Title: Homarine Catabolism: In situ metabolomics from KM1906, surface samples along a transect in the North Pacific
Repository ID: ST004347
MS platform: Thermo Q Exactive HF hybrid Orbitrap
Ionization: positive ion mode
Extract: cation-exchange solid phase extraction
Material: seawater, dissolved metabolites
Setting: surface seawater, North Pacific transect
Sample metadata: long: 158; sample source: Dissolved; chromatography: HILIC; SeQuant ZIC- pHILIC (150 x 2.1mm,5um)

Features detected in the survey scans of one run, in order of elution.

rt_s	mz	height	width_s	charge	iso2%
662	234.071	1.7e4	7	-	-
662	162.076	1.6e4	15	-	-
663	215.038	4.3e4	15	-	-
663	147.074	2.6e4	16	-	-
663	279.975	2.3e4	18	-	-
663	332.985	2.2e4	18	-	-
663	420.332	1.9e4	97	-	-
663	154.025	1.8e4	13	-	-
663	124.041	1.8e4	16	-	-
664	158.077	3.2e4	15	-	-
664	529.928	2.0e4	16	-	-
664	227.560	1.6e4	40	-	-
664	398.914	1.6e4	14	-	-
664	291.069	1.5e4	29	-	-
664	288.290	1.5e4	34	-	-
665	92.071	1.8e4	192	-	-
666	274.932	1.8e4	12	-	-
667	218.045	4.2e4	14	-	-
667	129.066	4.1e4	16	-	-
667	63.064	3.2e4	240	-	-
667	298.910	1.6e4	32	-	-
668	151.062	8.7e4	13	-	-
668	316.189	3.9e4	106	-	-
668	352.909	3.6e4	24	-	-
668	193.095	2.2e4	62	-	-
668	243.207	1.6e4	9	-	-
669	148.112	2.1e4	73	-	-
669	159.077	1.6e4	17	-	-
670	141.091	1.5e4	37	-	-
672	294.973	6.6e4	127	-	-
672	396.395	2.5e4	17	-	-
672	127.087	1.7e4	10	-	-
673	338.870	4.2e4	33	-	-
673	278.995	3.0e4	83	-	-
673	304.900	1.6e4	30	-	-
674	210.930	1.8e4	31	-	-
674	105.034	1.7e4	57	-	-
674	491.850	1.5e4	10	-	-
675	209.048	5.7e4	17	-	-
675	335.979	4.7e4	165	-	-
675	216.097	3.9e4	16	-	-
677	274.910	2.0e4	20	-	-
680	210.998	5.1e4	16	-	-
680	378.863	6.0e4	42	1	38
680	274.894	4.3e4	27	-	-
680	194.045	3.6e4	16	-	-
680	161.009	2.7e4	58	-	-
680	99.067	1.9e4	34	-	-
680	232.980	1.7e4	17	-	-
680	122.072	1.7e4	29	-	-
680	215.961	1.6e4	18	-	-
681	300.885	8.8e4	159	-	-
681	358.877	2.5e4	118	-	-
681	322.867	2.2e4	26	-	-
681	143.011	1.9e4	75	-	-
681	198.950	1.5e4	33	-	-
682	401.888	4.4e4	60	-	-
682	316.955	3.5e4	35	-	-
682	124.041	2.9e4	46	-	-
682	354.940	2.7e4	52	-	-
682	120.066	2.4e4	29	-	-
682	304.937	1.5e4	36	-	-
682	356.280	1.5e4	22	-	-
683	416.848	4.8e4	40	-	-
683	300.977	2.9e4	33	-	-
683	477.869	2.2e4	17	-	-
683	253.946	1.9e4	77	-	-
683	574.854	1.9e4	18	-	-
683	129.957	1.5e4	17	-	-
683	452.881	1.5e4	37	-	-
684	375.888	3.2e4	92	-	-
684	299.943	2.3e4	152	-	-
684	121.076	2.0e4	88	-	-
685	238.986	2.1e4	60	-	-
685	390.964	1.9e4	67	-	-
685	282.119	1.8e4	11	-	-
685	329.280	1.7e4	17	-	-
685	321.914	1.7e4	19	-	-
685	353.266	1.6e4	19	-	-
685	158.986	1.5e4	12	-	-
686	473.898	2.1e4	33	-	-
686	319.930	1.9e4	123	-	-
686	246.099	1.7e4	24	-	-
686	169.058	1.7e4	16	-	-
686	189.087	1.7e4	20	-	-
686	357.099	1.6e4	53	-	-
686	155.118	1.6e4	35	-	-
687	147.077	9.3e4	18	-	-
687	130.050	6.7e4	18	-	-
687	204.087	2.3e4	18	-	-
687	161.129	2.2e4	121	-	-
688	179.011	1.7e4	48	-	-
688	360.181	1.6e4	5	-	-
688	195.088	1.5e4	24	-	-
689	84.045	2.4e4	25	-	-
689	413.872	1.7e4	46	-	-
690	60.058	5.4e4	31	-	-
690	155.043	1.9e4	21	-	-
691	206.103	5.7e4	27	-	-
691	392.961	1.8e4	29	-	-
691	111.081	1.6e4	87	-	-
692	99.056	9.2e4	223	-	-
692	139.027	5.9e4	61	-	-
692	634.967	2.6e4	18	-	-
692	476.000	2.5e4	15	-	-
692	656.949	2.3e4	14	-	-
692	570.985	2.2e4	21	-	-
692	133.061	2.1e4	55	-	-
692	144.077	2.0e4	6	-	-
692	168.029	1.6e4	17	-	-
692	156.040	1.6e4	9	-	-
692	217.004	1.6e4	34	-	-
693	419.002	7.9e4	17	-	-
693	412.994	2.0e4	13	-	-
693	102.067	1.6e4	9	-	-
693	288.290	1.6e4	9	-	-
693	72.045	1.6e4	18	-	-
695	140.037	1.7e4	73	-	-
695	771.051	1.7e4	8	-	-
695	172.097	1.6e4	28	-	-
696	530.993	4.7e4	16	-	-
696	705.105	4.2e4	11	-	-
696	765.071	2.8e4	10	-	-
696	391.012	2.4e4	16	-	-
696	496.979	2.1e4	12	-	-
696	340.349	1.7e4	60	-	-
696	230.175	1.5e4	26	-	-
697	117.066	7.7e4	15	-	-
697	430.997	5.6e4	15	-	-
697	509.011	5.1e4	18	1	-
697	727.087	4.3e4	11	-	-
697	374.041	3.5e4	12	-	-
697	416.052	2.9e4	17	-	-
697	556.989	2.8e4	16	-	-
697	473.056	2.8e4	12	-	-
697	360.150	2.7e4	46	-	-
697	195.088	2.5e4	11	-	-
697	415.018	2.3e4	13	-	-
697	161.092	1.9e4	20	-	-
697	652.934	1.7e4	11	-	-
697	578.971	1.6e4	10	-	-
697	128.107	1.5e4	31	-	-
698	103.051	6.6e4	16	-	-
698	268.250	3.5e4	105	-	-
698	648.963	2.5e4	14	-	-
698	749.068	2.4e4	13	-	-
698	188.128	1.8e4	7	-	-
698	358.202	1.6e4	7	-	-
698	452.978	2.1e4	18	-	-
698	109.076	1.8e4	45	-	-
699	103.062	7.8e4	30	-	-
699	433.032	2.3e4	13	-	-
699	531.992	2.0e4	13	-	-
699	107.061	1.6e4	23	-	-
699	186.149	1.5e4	26	-	-
701	227.561	1.6e4	10	-	-
702	250.051	3.5e4	145	-	-
703	411.990	1.6e4	29	-	-
704	473.898	1.6e4	40	-	-
704	170.154	1.5e4	14	-	-
705	216.097	3.2e4	7	-	-
705	80.949	1.5e4	41	-	-
706	95.019	1.6e4	44	-	-
706	360.324	1.5e4	30	-	-
706	329.280	1.5e4	40	-	-
707	87.045	1.9e4	15	-	-
708	452.881	2.3e4	41	-	-
708	183.040	2.2e4	18	-	-
709	552.871	3.0e4	29	-	-
710	191.074	2.2e4	13	-	-
710	215.961	1.6e4	40	-	-
711	413.872	1.5e4	31	-	-
712	253.946	1.7e4	38	-	-
713	120.004	2.8e4	17	-	-
713	318.939	2.6e4	22	-	-
713	201.033	2.2e4	17	-	-
713	210.930	1.5e4	13	-	-
713	178.123	1.5e4	43	-	-
713	212.055	1.5e4	11	-	-
714	353.906	4.3e4	79	-	-
714	97.065	2.0e4	113	-	-
714	150.014	1.7e4	18	-	-
714	304.937	1.7e4	53	-	-
714	366.374	1.5e4	9	-	-
714	106.050	3.9e4	23	-	-
714	556.843	2.5e4	23	-	-
714	259.951	1.7e4	36	-	-
715	210.040	2.0e4	35	-	-
716	314.147	1.6e4	30	-	-
717	112.062	9.1e4	19	-	-
718	118.062	6.3e4	13	-	-
718	296.918	1.6e4	14	-	-
720	356.280	2.2e4	21	-	-
720	124.041	2.0e4	6	-	-
720	220.926	2.0e4	106	-	-
720	227.558	1.5e4	5	-	-
721	159.065	1.5e4	23	-	-
722	183.975	1.9e4	24	-	-
723	315.921	5.5e4	130	-	-
723	125.038	3.6e4	48	-	-
